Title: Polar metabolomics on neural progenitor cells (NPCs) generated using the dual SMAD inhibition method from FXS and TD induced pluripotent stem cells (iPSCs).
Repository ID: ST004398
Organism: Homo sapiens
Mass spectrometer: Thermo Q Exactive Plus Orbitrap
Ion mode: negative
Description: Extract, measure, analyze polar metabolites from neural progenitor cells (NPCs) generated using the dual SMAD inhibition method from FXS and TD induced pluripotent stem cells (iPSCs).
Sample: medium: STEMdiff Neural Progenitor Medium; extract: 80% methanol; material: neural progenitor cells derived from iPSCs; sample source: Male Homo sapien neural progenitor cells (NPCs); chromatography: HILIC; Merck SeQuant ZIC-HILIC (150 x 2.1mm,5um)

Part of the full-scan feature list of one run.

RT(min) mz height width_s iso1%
9.39 219.978 9.1e5 11 -
9.39 326.989 2.4e5 7 -
9.39 574.962 2.4e5 6 -
9.39 312.977 1.3e5 6 -
9.39 455.911 1.3e5 13 16
9.39 455.925 1.2e5 7 -
9.39 489.994 1.4e5 10 -
9.41 96.963 7.6e5 10 -
9.41 96.957 5.0e5 14 -
9.41 500.930 3.0e5 7 10
9.41 672.939 2.7e5 6 -
9.43 531.919 3.8e5 9 -
9.43 136.948 3.6e5 21 -
9.43 555.865 3.2e5 13 -
9.43 280.035 2.5e5 13 -
9.43 402.995 2.0e5 9 -
9.44 457.888 1.2e6 10 7
9.44 433.942 4.5e5 10 -
9.44 257.044 2.9e5 10 -
9.44 479.870 1.7e5 13 -
9.46 124.050 1.0e6 7 -
9.46 335.966 5.2e5 9 -
9.46 196.275 2.2e5 9 -
9.46 448.340 1.9e5 7 -
9.46 220.083 1.8e5 5 -
9.46 251.068 1.4e5 3 14
9.48 294.927 5.5e5 11 -
9.48 232.902 1.4e5 26 -
9.48 416.842 4.3e5 16 10
9.50 488.877 4.8e5 16 -
9.50 96.506 4.0e5 7 -
9.50 97.434 4.0e5 11 -
9.50 140.975 2.3e5 13 -
9.50 193.629 2.2e5 10 -
9.50 300.909 2.0e5 14 -
9.50 314.893 1.9e5 10 -
9.50 338.989 1.8e5 9 -
9.50 308.058 1.6e5 27 -
9.50 229.092 1.3e5 4 -
9.53 316.869 8.5e5 13 -
9.53 205.159 3.5e5 7 -
9.53 132.945 2.8e5 14 -
9.53 136.032 2.0e5 16 -
9.53 256.095 1.4e5 4 -
9.53 634.745 5.9e5 10 19
9.53 513.823 4.9e5 17 -
9.53 397.890 4.3e5 13 -
9.53 496.863 1.9e5 15 -
9.55 194.956 9.1e5 9 -
9.55 96.977 7.0e5 4 -
9.55 298.858 2.8e5 14 -
9.55 732.722 2.6e5 14 -
9.55 586.854 2.4e5 13 -
9.55 618.786 1.8e5 14 -
9.55 239.068 1.6e5 7 -
9.55 635.246 1.5e5 6 75
9.55 364.065 1.4e5 11 -
9.55 456.802 1.3e5 11 -
9.55 297.153 1.3e5 33 -
9.55 535.786 1.3e5 11 -
9.56 333.059 9.9e5 10 15
9.56 610.800 8.5e5 18 -
9.58 133.007 7.1e5 9 -
9.58 356.999 5.3e5 20 7
9.58 71.012 5.0e5 6 -
9.58 652.756 2.7e5 18 -
9.58 426.818 2.1e5 13 -
9.58 102.055 2.1e5 6 -
9.58 266.088 1.9e5 18 -
9.58 478.922 1.7e5 11 -
9.58 244.059 1.3e5 4 -
9.58 414.817 1.5e5 16 -
9.60 168.990 1.2e6 6 -
9.60 94.003 1.1e6 6 -
9.60 117.020 8.6e5 6 -
9.60 230.991 4.4e5 13 -
9.60 514.825 4.0e5 14 -
9.60 174.040 3.6e5 7 -
9.60 109.003 3.3e5 6 -
9.60 554.779 3.0e5 18 14
9.60 223.073 2.8e5 4 -
9.60 99.007 2.3e5 7 -
9.60 187.097 2.2e5 6 -
9.60 234.099 2.2e5 4 -
9.60 271.095 2.0e5 7 -
9.60 130.050 2.0e5 11 -
9.60 221.068 1.8e5 3 -
9.60 222.078 1.7e5 4 -
9.60 252.089 1.7e5 4 -
9.60 245.079 1.7e5 4 -
9.60 164.057 1.5e5 9 -
9.60 240.100 1.5e5 4 -
9.60 124.039 1.5e5 6 -
9.60 229.073 1.5e5 7 -
9.60 321.122 1.4e5 6 -
9.60 645.736 1.3e5 7 -
9.60 84.044 1.2e5 6 -
9.62 76.003 4.8e5 6 -
9.62 72.992 4.3e5 13 -
9.62 85.003 1.5e5 7 -
9.63 274.025 5.0e5 9 -
9.65 436.828 7.0e5 24 11
9.65 480.982 5.4e5 13 13
9.65 534.805 4.7e5 21 5
9.65 198.917 3.5e5 46 -
9.65 237.980 6.8e5 9 -
9.67 133.019 6.1e5 7 -
9.67 266.968 4.8e5 14 -
9.67 319.037 4.1e5 11 5
9.67 152.985 4.0e5 9 -
9.67 265.148 2.9e5 54 -
9.67 124.047 2.7e5 27 -
9.67 349.022 2.6e5 13 -
9.67 132.964 2.3e5 11 -
9.67 510.860 1.8e5 20 -
9.67 317.058 4.8e5 9 10
9.69 276.980 1.8e5 13 -
9.72 137.034 1.1e6 23 -
9.72 117.019 9.5e5 4 -
9.72 184.062 9.4e5 11 -
9.72 158.046 8.8e5 6 -
9.72 135.055 8.0e5 13 -
9.72 228.089 6.9e5 4 -
9.72 237.089 5.3e5 4 -
9.72 89.013 5.1e5 7 -
9.72 232.084 4.9e5 3 -
9.72 169.051 4.7e5 11 -
9.72 241.084 4.5e5 4 -
9.72 226.073 4.5e5 4 -
9.72 118.003 4.3e5 6 -
9.72 185.046 4.3e5 11 -
9.72 172.051 4.2e5 4 -
9.72 182.046 4.0e5 6 -
9.72 213.078 3.9e5 7 -
9.72 142.040 3.9e5 13 -
9.72 132.039 3.7e5 6 -
9.72 168.040 3.6e5 10 -
9.72 170.046 3.6e5 7 -
9.72 255.100 3.5e5 4 -
9.72 155.035 3.4e5 7 -
9.72 187.073 3.4e5 7 -
9.72 239.105 3.3e5 9 -
9.72 224.094 3.3e5 3 -
9.72 188.093 3.2e5 11 -
9.72 218.104 3.2e5 11 -
9.72 244.084 3.1e5 3 -
9.72 227.105 3.1e5 4 -
9.72 189.041 3.1e5 9 -
9.72 219.088 3.1e5 10 -
9.72 172.070 3.1e5 10 -
9.72 253.084 3.0e5 4 -
9.72 240.089 3.0e5 4 -
9.72 227.068 2.9e5 4 -
9.72 115.029 2.8e5 7 -
9.72 139.014 2.7e5 9 -
9.72 212.057 2.7e5 10 -
9.72 267.100 2.5e5 4 -
9.72 180.041 2.5e5 9 -
9.72 246.100 2.5e5 3 -
9.72 131.043 2.4e5 9 -
9.72 144.019 2.3e5 11 -
9.72 259.095 2.3e5 4 -
9.72 264.100 2.2e5 4 -
9.72 282.111 2.2e5 4 -
9.72 215.057 2.1e5 4 -
9.72 197.082 2.1e5 6 -
9.72 234.099 2.0e5 4 -
9.72 126.018 2.0e5 11 -
9.72 164.065 1.9e5 9 -
9.72 178.073 1.9e5 16 -
9.72 256.084 1.9e5 4 -
9.72 221.067 1.9e5 4 -
9.72 176.065 1.9e5 14 -
9.72 170.071 1.8e5 10 -
9.72 257.079 1.8e5 4 -
9.72 194.056 1.8e5 9 -
9.72 153.066 1.8e5 10 -
9.72 238.084 1.8e5 4 -
9.72 187.098 1.8e5 10 -
9.72 217.084 1.7e5 9 -
9.72 242.068 1.7e5 4 -
9.72 167.045 1.6e5 9 -
9.72 221.104 1.6e5 4 -
9.72 294.111 1.6e5 4 -
9.72 93.019 1.5e5 6 -
9.72 238.073 1.5e5 4 -
9.72 330.879 1.5e5 32 -
9.72 268.095 1.4e5 41 -
9.72 235.083 1.4e5 4 -
9.72 227.093 1.3e5 4 -
9.72 256.120 1.3e5 4 -
9.72 232.120 1.3e5 4 -
9.72 279.100 1.2e5 4 -
9.74 412.882 9.9e5 24 -
9.74 412.870 5.9e5 30 -
9.74 80.964 5.5e5 43 -
9.74 96.965 3.7e5 10 -
9.74 387.117 3.3e5 10 12
9.74 97.003 3.0e5 10 -
9.74 170.996 2.6e5 53 -
